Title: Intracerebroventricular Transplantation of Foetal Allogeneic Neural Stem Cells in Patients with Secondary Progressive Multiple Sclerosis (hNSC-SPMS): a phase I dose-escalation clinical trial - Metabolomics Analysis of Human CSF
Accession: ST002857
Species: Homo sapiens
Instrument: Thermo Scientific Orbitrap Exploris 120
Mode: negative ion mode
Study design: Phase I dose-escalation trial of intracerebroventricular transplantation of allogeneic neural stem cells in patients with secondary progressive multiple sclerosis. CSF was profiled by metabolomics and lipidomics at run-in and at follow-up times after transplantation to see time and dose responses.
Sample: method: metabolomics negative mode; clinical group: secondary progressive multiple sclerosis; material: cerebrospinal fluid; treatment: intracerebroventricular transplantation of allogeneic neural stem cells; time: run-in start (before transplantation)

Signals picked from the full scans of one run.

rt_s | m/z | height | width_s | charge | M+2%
145 | 439.069 | 2.8e6 | 1 | 1 | 58
145 | 585.099 | 2.3e6 | 1 | 1 | 25
145 | 437.025 | 1.8e6 | 1 | - | -
145 | 463.113 | 1.7e6 | 1 | 1 | -
146 | 224.028 | 4.3e6 | 3 | 1 | 10
146 | 313.078 | 1.2e8 | 3 | 1 | 14
146 | 239.060 | 7.4e7 | 3 | 1 | 11
146 | 719.149 | 5.4e7 | 3 | 1 | 72
146 | 223.028 | 2.8e7 | 3 | 1 | 10
146 | 314.077 | 2.1e7 | 3 | 1 | 10
146 | 729.178 | 1.2e7 | 3 | 1 | 42
146 | 240.059 | 1.2e7 | 3 | 1 | 6
146 | 746.168 | 1.1e7 | 3 | 1 | 44
146 | 743.194 | 1.4e6 | 3 | 1 | 52
146 | 91.022 | 2.1e7 | 3 | 1 | 3
146 | 250.145 | 1.6e6 | 1 | - | -
147 | 299.026 | 3.2e6 | 1 | - | -
147 | 603.089 | 1.5e6 | 1 | - | -
147 | 301.006 | 2.9e6 | 1 | - | -
147 | 373.045 | 1.8e7 | 1 | 1 | 15
147 | 499.072 | 5.1e6 | 1 | 1 | 61
147 | 463.095 | 2.8e6 | 1 | 1 | -
147 | 526.091 | 1.7e6 | 1 | 1 | 22
148 | 407.257 | 1.4e6 | 1 | - | -
148 | 199.170 | 2.9e6 | 1 | - | -
148 | 132.868 | 1.5e6 | 13 | - | -
149 | 447.118 | 6.8e6 | 1 | 1 | 17
149 | 433.103 | 1.8e6 | 2 | 1 | 16
149 | 297.047 | 3.3e7 | 2 | 1 | 13
149 | 423.074 | 1.1e7 | 2 | 1 | 49
149 | 298.047 | 5.8e6 | 2 | 1 | 10
149 | 315.058 | 2.6e6 | 1 | - | -
149 | 387.097 | 8.0e6 | 1 | 1 | 16
150 | 483.041 | 3.7e6 | 2 | 1 | 49
150 | 507.085 | 2.5e6 | 2 | 1 | 21
151 | 519.104 | 2.3e6 | 2 | 1 | 22
151 | 447.064 | 1.1e7 | 3 | 1 | 21
151 | 225.186 | 3.2e6 | 1 | 1 | -
151 | 365.218 | 3.0e6 | 6 | - | -
151 | 225.008 | 2.1e6 | 1 | 1 | -
151 | 389.309 | 4.2e7 | 6 | 1 | 3
151 | 375.294 | 5.2e6 | 6 | 1 | -
151 | 365.265 | 4.0e6 | 5 | 1 | 37
151 | 305.197 | 2.2e6 | 6 | 1 | -
152 | 361.260 | 9.4e6 | 1 | 1 | -
152 | 337.215 | 2.9e6 | 1 | 1 | 30
152 | 635.037 | 2.7e6 | 1 | 1 | 63
152 | 599.060 | 2.0e6 | 1 | 1 | 27
152 | 581.104 | 4.4e6 | 1 | 1 | 25
152 | 449.043 | 1.7e6 | 1 | 1 | 25
153 | 507.085 | 1.9e7 | 1 | 1 | 20
153 | 493.070 | 3.0e6 | 1 | 1 | 20
153 | 523.062 | 1.5e6 | 1 | 1 | 25
153 | 447.064 | 1.1e7 | 2 | 1 | 19
153 | 483.041 | 6.1e6 | 1 | 1 | 52
154 | 589.086 | 1.2e7 | 1 | 1 | 60
154 | 616.105 | 2.5e6 | 1 | 1 | 24
154 | 463.059 | 1.5e7 | 1 | 1 | 19
154 | 501.086 | 1.1e7 | 2 | 1 | 9
154 | 149.010 | 9.5e6 | 1 | 1 | 9
154 | 521.083 | 8.4e6 | 1 | 1 | 38
154 | 599.060 | 3.2e6 | 1 | 1 | 33
154 | 391.019 | 1.9e6 | 1 | - | -
154 | 239.059 | 7.5e8 | 1 | 1 | 10
154 | 223.028 | 2.7e8 | 2 | 1 | 9
154 | 497.093 | 1.3e8 | 1 | 1 | 55
154 | 165.041 | 1.2e8 | 2 | 1 | 8
154 | 240.059 | 1.1e8 | 1 | 1 | 7
154 | 224.028 | 4.0e7 | 2 | 1 | 7
154 | 166.040 | 1.2e7 | 2 | 1 | 5
154 | 225.062 | 8.3e6 | 1 | 1 | 7
154 | 507.121 | 5.9e6 | 2 | 1 | 20
154 | 524.112 | 3.8e6 | 2 | 1 | 19
154 | 299.026 | 3.3e6 | 1 | - | -
154 | 243.053 | 2.5e6 | 1 | - | -
154 | 91.022 | 2.3e6 | 2 | - | -
155 | 158.939 | 4.5e6 | 33 | - | -
155 | 118.927 | 2.6e6 | 14 | - | -
155 | 241.039 | 2.0e6 | 1 | - | -
155 | 523.062 | 5.0e6 | 1 | 1 | 24
155 | 649.089 | 1.7e6 | 1 | 1 | 59
155 | 361.260 | 2.5e7 | 1 | 1 | 2
155 | 337.215 | 6.5e6 | 1 | 1 | 36
155 | 509.362 | 2.4e6 | 2 | 1 | 40
155 | 347.244 | 2.1e6 | 1 | - | -
157 | 445.085 | 1.4e6 | 1 | 1 | 15
157 | 447.064 | 3.4e6 | 2 | 1 | 19
157 | 647.110 | 1.6e6 | 1 | 1 | 62
157 | 371.066 | 5.2e6 | 1 | - | -
158 | 463.059 | 4.4e6 | 2 | 1 | 21
158 | 523.062 | 3.8e6 | 1 | 1 | 24
158 | 589.086 | 1.9e6 | 2 | 1 | -
158 | 521.083 | 1.7e6 | 2 | 1 | 44
158 | 649.089 | 1.5e6 | 2 | 1 | 65
158 | 599.060 | 2.3e6 | 1 | 1 | 29
158 | 145.963 | 2.1e6 | 36 | - | -
158 | 803.160 | 2.0e6 | 4 | 1 | 49
158 | 695.312 | 1.6e6 | 1 | 1 | -
158 | 743.139 | 1.4e7 | 7 | 1 | 46
159 | 779.116 | 6.5e6 | 5 | 1 | 79
159 | 806.135 | 1.7e6 | 5 | 1 | 55
159 | 239.202 | 1.5e6 | 1 | 1 | -
159 | 647.110 | 1.4e6 | 1 | 1 | 49
159 | 599.060 | 2.5e6 | 1 | 1 | 29
160 | 387.061 | 1.8e6 | 1 | 1 | 15
160 | 671.100 | 1.8e7 | 1 | 1 | 36
160 | 707.076 | 4.7e6 | 1 | 1 | 76
160 | 734.095 | 2.0e6 | 1 | 1 | 41
161 | 311.099 | 9.7e7 | 2 | 1 | 14
161 | 116.929 | 9.0e7 | 36 | - | -
161 | 371.120 | 7.6e7 | 2 | 1 | 14
161 | 389.309 | 3.9e7 | 11 | 1 | 3
161 | 312.098 | 1.6e7 | 2 | 1 | 9
161 | 533.156 | 1.1e7 | 1 | 1 | 25
161 | 117.929 | 1.1e7 | 31 | 1 | -
161 | 461.116 | 6.3e6 | 1 | 1 | 20
161 | 141.017 | 5.2e6 | 1 | 1 | -
161 | 114.934 | 4.7e6 | 11 | - | -
161 | 467.287 | 3.9e6 | 2 | - | -
161 | 365.265 | 3.5e6 | 11 | - | -
161 | 357.105 | 3.3e6 | 2 | 1 | 13
161 | 155.002 | 2.7e6 | 1 | - | -
161 | 118.927 | 2.6e6 | 4 | - | -
161 | 347.076 | 2.1e6 | 2 | 1 | 40
161 | 623.206 | 1.8e6 | 1 | 1 | 34
161 | 239.078 | 1.7e6 | 2 | 1 | -
161 | 821.117 | 1.5e6 | 2 | 1 | 51
162 | 299.026 | 6.4e6 | 1 | 1 | 12
162 | 671.100 | 1.5e7 | 1 | 1 | 40
162 | 707.076 | 7.4e6 | 1 | 1 | 69
162 | 734.096 | 2.2e6 | 1 | 1 | 37
162 | 731.121 | 1.7e6 | 1 | 1 | 42
164 | 227.202 | 8.3e6 | 1 | 1 | -
164 | 375.275 | 1.7e6 | 1 | 1 | -
164 | 869.165 | 2.8e6 | 5 | 1 | 92
165 | 371.066 | 4.4e6 | 2 | 1 | 16
165 | 239.060 | 3.3e7 | 4 | 1 | 10
165 | 313.079 | 1.2e7 | 3 | - | -
165 | 240.059 | 5.1e6 | 3 | - | -
165 | 297.047 | 2.5e6 | 3 | 1 | 15
165 | 314.077 | 2.2e6 | 3 | 1 | -
165 | 224.028 | 1.9e6 | 4 | - | -
165 | 597.081 | 1.6e6 | 2 | 1 | 29
165 | 633.058 | 1.4e6 | 1 | 1 | 55
166 | 223.028 | 1.3e7 | 4 | 1 | 9
166 | 581.104 | 1.1e7 | 1 | 1 | 25
166 | 557.060 | 6.2e6 | 1 | 1 | 55
166 | 521.083 | 3.7e6 | 1 | 1 | 25
166 | 867.187 | 2.8e6 | 2 | - | -
166 | 567.088 | 2.1e6 | 1 | 1 | 24
166 | 315.075 | 1.6e6 | 3 | - | -
166 | 584.079 | 1.5e6 | 1 | 1 | 34
166 | 91.022 | 2.5e6 | 3 | - | -
166 | 869.186 | 1.8e6 | 3 | 1 | -
166 | 447.064 | 2.8e7 | 1 | 1 | 21
166 | 573.091 | 1.3e7 | 1 | 1 | 59
166 | 600.110 | 3.5e6 | 1 | 1 | 25
166 | 375.024 | 3.2e6 | 1 | 1 | 17
166 | 537.114 | 2.7e6 | 1 | 1 | 26
167 | 507.121 | 4.7e7 | 2 | 1 | 21
167 | 524.112 | 4.2e7 | 2 | 1 | 21
167 | 389.077 | 4.6e6 | 2 | 1 | 20
167 | 118.927 | 1.9e6 | 8 | - | -
167 | 543.119 | 1.5e6 | 2 | 1 | 26
168 | 497.093 | 2.4e8 | 2 | 1 | 53
168 | 923.239 | 8.5e7 | 1 | 1 | 65
168 | 501.086 | 1.9e7 | 2 | 1 | 7
168 | 815.178 | 2.1e6 | 1 | 1 | 83
168 | 461.116 | 3.1e8 | 2 | 1 | 22
168 | 521.137 | 8.9e7 | 2 | 1 | 21
168 | 465.109 | 5.2e6 | 2 | 1 | 5
168 | 504.122 | 4.0e6 | 2 | 1 | 22
168 | 715.341 | 1.7e6 | 1 | 1 | -
168 | 707.076 | 4.6e6 | 1 | 1 | 56
168 | 734.095 | 2.5e6 | 1 | 1 | 45
168 | 445.084 | 2.0e6 | 1 | - | -
168 | 134.895 | 1.7e6 | 3 | - | -
168 | 671.100 | 8.8e6 | 2 | 1 | 36
168 | 253.217 | 4.6e6 | 1 | 1 | -
169 | 583.495 | 2.9e6 | 1 | 1 | -
169 | 389.291 | 1.1e8 | 2 | 1 | 3
169 | 365.246 | 4.3e7 | 2 | 1 | 32
169 | 375.275 | 1.9e7 | 2 | 1 | 3
169 | 894.206 | 1.4e6 | 3 | - | -
170 | 867.187 | 4.0e6 | 3 | 1 | 85
170 | 389.309 | 1.8e7 | 3 | - | -
170 | 593.122 | 1.6e7 | 2 | 1 | 33
170 | 653.144 | 4.0e6 | 2 | 1 | 35
170 | 629.099 | 3.0e6 | 2 | 1 | 59
170 | 639.128 | 2.3e6 | 2 | 1 | 32
170 | 134.895 | 2.0e6 | 4 | - | -
171 | 118.927 | 2.3e6 | 4 | - | -
171 | 149.010 | 1.9e6 | 4 | - | -
171 | 243.053 | 1.4e6 | 2 | - | -
171 | 239.060 | 4.5e8 | 2 | 1 | 10
171 | 313.078 | 1.5e8 | 2 | 1 | 15
171 | 223.028 | 1.5e8 | 2 | 1 | 10
171 | 240.059 | 6.1e7 | 2 | 1 | 7
171 | 91.022 | 3.0e7 | 2 | 1 | 4
171 | 314.077 | 2.7e7 | 2 | 1 | 9
171 | 224.028 | 2.3e7 | 2 | 1 | 5
171 | 165.041 | 1.9e7 | 4 | 1 | 7
171 | 297.047 | 1.9e7 | 2 | 1 | 16
171 | 581.140 | 1.1e7 | 2 | 1 | 28
171 | 581.104 | 6.6e6 | 1 | 1 | 26
171 | 298.046 | 3.6e6 | 2 | 1 | -
171 | 141.017 | 2.0e6 | 2 | - | -
171 | 92.022 | 1.5e6 | 2 | - | -
172 | 571.111 | 1.1e8 | 2 | 1 | 58
172 | 575.105 | 1.4e7 | 2 | 1 | 8
172 | 598.131 | 6.4e6 | 2 | 1 | 28
172 | 373.045 | 2.2e6 | 2 | 1 | 21
172 | 166.040 | 2.0e6 | 4 | - | -
172 | 521.137 | 3.5e8 | 2 | 1 | 23
172 | 497.093 | 8.1e7 | 2 | 1 | 52
172 | 507.122 | 5.7e7 | 2 | 1 | 20
172 | 389.076 | 1.2e7 | 1 | 1 | 12
172 | 501.086 | 6.4e6 | 2 | 1 | 7
172 | 525.132 | 4.9e6 | 2 | 1 | -
172 | 299.026 | 4.0e6 | 2 | - | -
172 | 557.060 | 2.9e6 | 2 | 1 | 45
172 | 703.341 | 1.4e6 | 1 | 1 | -
172 | 524.112 | 1.5e7 | 2 | 1 | 19
173 | 509.362 | 2.7e6 | 2 | 1 | 42
173 | 467.287 | 1.6e6 | 8 | 1 | -
174 | 372.276 | 4.3e6 | 2 | 1 | -
174 | 533.406 | 3.0e6 | 3 | 1 | 6
174 | 659.547 | 1.2e7 | 1 | 1 | 10
174 | 429.195 | 5.8e6 | 1 | 1 | -
174 | 255.233 | 4.7e6 | 2 | 1 | -
174 | 389.291 | 2.8e8 | 2 | 1 | 3
174 | 365.246 | 6.6e7 | 2 | 1 | 33
174 | 375.275 | 3.6e7 | 2 | 1 | 3
175 | 571.494 | 6.0e6 | 1 | 1 | 8
175 | 893.156 | 1.5e6 | 4 | - | -
175 | 241.217 | 6.4e6 | 2 | 1 | -
175 | 509.362 | 2.6e6 | 2 | 1 | 36
175 | 721.128 | 2.6e6 | 1 | 1 | 75
176 | 134.895 | 1.5e6 | 6 | - | -
176 | 497.093 | 2.9e6 | 6 | 1 | 57
178 | 593.122 | 1.4e7 | 5 | 1 | 31
178 | 719.149 | 1.4e7 | 4 | 1 | 73
178 | 743.194 | 8.0e6 | 5 | 1 | 44
178 | 683.172 | 5.6e6 | 4 | 1 | 38
178 | 746.168 | 3.2e6 | 5 | 1 | 45
178 | 373.045 | 2.3e6 | 2 | 1 | 14
178 | 729.178 | 2.2e6 | 4 | 1 | 40
179 | 746.192 | 1.5e6 | 5 | 1 | -
180 | 375.294 | 3.1e6 | 7 | - | -
180 | 365.265 | 2.8e6 | 6 | - | -
182 | 377.004 | 1.8e6 | 2 | 1 | 17
182 | 521.083 | 8.2e7 | 2 | 1 | 26
182 | 647.109 | 6.7e7 | 2 | 1 | 68
182 | 611.133 | 2.0e7 | 2 | 1 | 32
182 | 674.128 | 1.3e7 | 2 | 1 | 34
182 | 449.043 | 8.8e6 | 2 | 1 | 21
182 | 729.069 | 5.5e6 | 2 | 1 | 41
182 | 581.104 | 5.3e6 | 2 | 1 | 28
182 | 657.139 | 1.8e6 | 2 | 1 | 38
183 | 723.108 | 1.5e6 | 3 | - | -
183 | 743.139 | 8.8e6 | 4 | 1 | 47
183 | 671.100 | 4.7e6 | 3 | 1 | 39
183 | 803.160 | 4.4e6 | 3 | 1 | 49
183 | 779.116 | 4.5e6 | 2 | 1 | 81
183 | 685.115 | 1.7e6 | 2 | 1 | 43
184 | 597.081 | 1.8e6 | 3 | 1 | 27
186 | 731.067 | 1.4e6 | 2 | 1 | 43
186 | 389.309 | 2.6e7 | 11 | 1 | 3
186 | 223.028 | 6.4e6 | 2 | 1 | 10
186 | 403.306 | 4.0e6 | 1 | 1 | 3
186 | 533.406 | 1.8e6 | 5 | 1 | 6
186 | 445.085 | 1.6e6 | 2 | 1 | 20
186 | 573.108 | 1.5e6 | 7 | 1 | 19
187 | 373.045 | 2.4e6 | 2 | - | -
187 | 379.262 | 1.6e6 | 2 | 1 | 34
187 | 461.080 | 6.2e6 | 1 | 1 | 19
187 | 587.106 | 3.3e6 | 1 | 1 | 60
188 | 365.265 | 4.1e6 | 10 | 1 | 34
188 | 114.934 | 2.8e6 | 24 | - | -
188 | 509.362 | 1.9e6 | 11 | 1 | 39
188 | 118.927 | 1.6e6 | 22 | 1 | -
188 | 255.233 | 4.7e7 | 2 | 1 | 1
188 | 585.528 | 4.9e6 | 2 | 1 | 8
188 | 351.221 | 2.1e6 | 2 | 1 | 3
189 | 707.076 | 4.8e6 | 1 | 1 | 75
189 | 671.100 | 2.1e6 | 2 | 1 | 39
191 | 571.112 | 2.6e6 | 7 | 1 | -
191 | 281.249 | 3.0e6 | 2 | 1 | -
194 | 134.895 | 2.5e6 | 7 | - | -
194 | 417.322 | 5.3e7 | 2 | 1 | 3
194 | 393.278 | 3.8e7 | 2 | 1 | 31
194 | 403.306 | 7.6e6 | 2 | 1 | 4
194 | 521.083 | 3.3e7 | 2 | 1 | 25
194 | 647.110 | 1.6e7 | 2 | 1 | 65
194 | 611.133 | 6.9e6 | 2 | 1 | 33
194 | 674.128 | 5.5e6 | 2 | 1 | 33
194 | 449.043 | 3.9e6 | 2 | 1 | 21
194 | 581.104 | 3.1e6 | 2 | 1 | 25
195 | 707.076 | 1.1e7 | 2 | 1 | 73
195 | 671.100 | 8.9e6 | 1 | 1 | 37
195 | 145.963 | 2.4e6 | 22 | - | -
195 | 457.226 | 2.2e6 | 2 | 1 | -
195 | 734.095 | 1.4e6 | 2 | 1 | 44
197 | 118.927 | 1.7e6 | 2 | - | -
197 | 593.122 | 5.7e7 | 3 | 1 | 33
197 | 719.149 | 3.2e7 | 3 | 1 | 73
197 | 683.172 | 1.3e7 | 4 | 1 | 38
197 | 746.168 | 6.6e6 | 4 | 1 | 43
197 | 653.144 | 2.0e6 | 3 | 1 | -
198 | 645.130 | 9.7e7 | 2 | 1 | 68
198 | 297.047 | 2.3e7 | 2 | 1 | 13
198 | 223.028 | 1.4e7 | 2 | 1 | 10
198 | 672.149 | 8.6e6 | 2 | 1 | 38
198 | 149.010 | 5.7e6 | 2 | 1 | 8
198 | 298.047 | 3.9e6 | 2 | 1 | 11
198 | 931.131 | 3.7e6 | 2 | 1 | 30
198 | 929.133 | 3.4e6 | 2 | 1 | -
198 | 893.156 | 2.6e6 | 2 | 1 | 74
198 | 655.124 | 2.6e6 | 2 | 1 | 28
198 | 224.028 | 2.3e6 | 2 | 1 | -
198 | 313.078 | 1.7e8 | 2 | - | -
198 | 165.041 | 6.0e7 | 2 | 1 | 6
198 | 239.060 | 4.0e7 | 2 | 1 | 11
198 | 91.022 | 3.3e7 | 2 | 1 | 3
198 | 314.078 | 3.0e7 | 2 | 1 | 10
198 | 315.076 | 2.5e7 | 2 | 1 | 4
198 | 655.159 | 8.4e6 | 2 | 1 | 31
198 | 166.040 | 6.1e6 | 2 | 1 | -
198 | 240.059 | 5.7e6 | 2 | 1 | 5
198 | 92.022 | 1.9e6 | 2 | - | -
199 | 595.156 | 3.5e6 | 2 | 1 | 21
199 | 445.085 | 6.9e7 | 2 | 1 | 21
199 | 571.111 | 5.5e7 | 2 | 1 | 63
199 | 535.135 | 9.6e6 | 2 | 1 | 27
199 | 575.105 | 5.9e6 | 2 | 1 | 9
199 | 373.045 | 3.3e6 | 2 | 1 | 15
199 | 505.106 | 2.7e6 | 2 | 1 | 22
199 | 598.131 | 7.4e6 | 1 | 1 | 28
200 | 631.078 | 1.7e6 | 4 | 1 | 62
200 | 389.309 | 9.2e6 | 2 | 1 | 3
200 | 671.100 | 3.2e6 | 2 | 1 | 43
200 | 797.126 | 2.7e6 | 2 | 1 | 83
200 | 365.265 | 1.5e6 | 2 | 1 | -
200 | 509.362 | 2.0e6 | 2 | 1 | 38
201 | 417.322 | 1.2e8 | 2 | - | -
201 | 403.306 | 1.8e7 | 2 | 1 | 3
201 | 419.328 | 4.3e6 | 2 | 1 | -
201 | 458.229 | 1.6e6 | 2 | - | -
202 | 715.609 | 2.6e6 | 2 | 1 | 13
202 | 393.278 | 8.4e7 | 2 | 1 | 33
202 | 418.325 | 3.1e7 | 2 | - | -
202 | 457.226 | 6.2e6 | 2 | - | -
202 | 400.307 | 1.9e6 | 2 | 1 | -
202 | 833.189 | 2.1e6 | 5 | 1 | 58
203 | 869.166 | 6.4e6 | 5 | 1 | 87
203 | 896.185 | 1.8e6 | 4 | 1 | 56
203 | 795.147 | 1.5e6 | 1 | 1 | 80
204 | 719.149 | 2.6e6 | 4 | 1 | 69
205 | 743.193 | 4.3e6 | 4 | 1 | 40
206 | 743.139 | 2.6e7 | 4 | 1 | 52
206 | 779.116 | 1.3e7 | 3 | 1 | 84
206 | 806.135 | 3.2e6 | 3 | 1 | 48
207 | 893.156 | 1.8e6 | 3 | 1 | 66
209 | 365.265 | 2.4e6 | 15 | 1 | 39
212 | 671.100 | 2.6e6 | 2 | 1 | 38
212 | 797.126 | 2.6e6 | 2 | 1 | 86
213 | 941.205 | 2.7e6 | 6 | - | -
213 | 943.203 | 2.6e6 | 6 | 1 | -
215 | 942.206 | 2.3e6 | 6 | - | -
217 | 595.102 | 8.6e6 | 2 | 1 | 31
217 | 721.128 | 8.4e6 | 2 | 1 | 78
218 | 779.116 | 4.7e6 | 3 | 1 | 80
219 | 145.963 | 2.1e6 | 22 | - | -
219 | 743.139 | 8.5e6 | 4 | 1 | 47
219 | 705.097 | 1.7e6 | 2 | 1 | 72
219 | 669.121 | 4.7e6 | 2 | 1 | -
219 | 671.100 | 3.2e7 | 2 | 1 | 37
219 | 797.126 | 1.3e7 | 2 | 1 | 82
219 | 118.927 | 2.8e6 | 7 | - | -
221 | 223.028 | 1.1e8 | 3 | 1 | 10
221 | 224.028 | 1.5e7 | 4 | 1 | 7
221 | 149.010 | 1.5e7 | 3 | 1 | 7
221 | 509.362 | 1.4e6 | 9 | 1 | 49
221 | 298.046 | 1.4e6 | 4 | - | -
221 | 239.060 | 2.7e8 | 3 | 1 | 10
221 | 165.041 | 1.6e8 | 3 | 1 | 7
221 | 793.168 | 6.2e7 | 3 | 1 | 84
221 | 313.078 | 5.3e7 | 4 | 1 | 14
221 | 240.059 | 4.0e7 | 3 | 1 | 6
221 | 166.040 | 1.6e7 | 3 | 1 | 4
221 | 461.116 | 1.3e7 | 4 | 1 | 15
221 | 91.022 | 1.1e7 | 4 | 1 | -
221 | 314.078 | 9.1e6 | 4 | 1 | 10
221 | 803.197 | 8.3e6 | 3 | 1 | 54
221 | 533.156 | 8.3e6 | 3 | 1 | 29
221 | 297.047 | 7.8e6 | 4 | 1 | 12
221 | 593.177 | 5.7e6 | 3 | 1 | 34
221 | 820.187 | 4.3e6 | 3 | 1 | 47
221 | 569.132 | 3.4e6 | 4 | 1 | 70
221 | 817.212 | 2.0e6 | 2 | 1 | 61
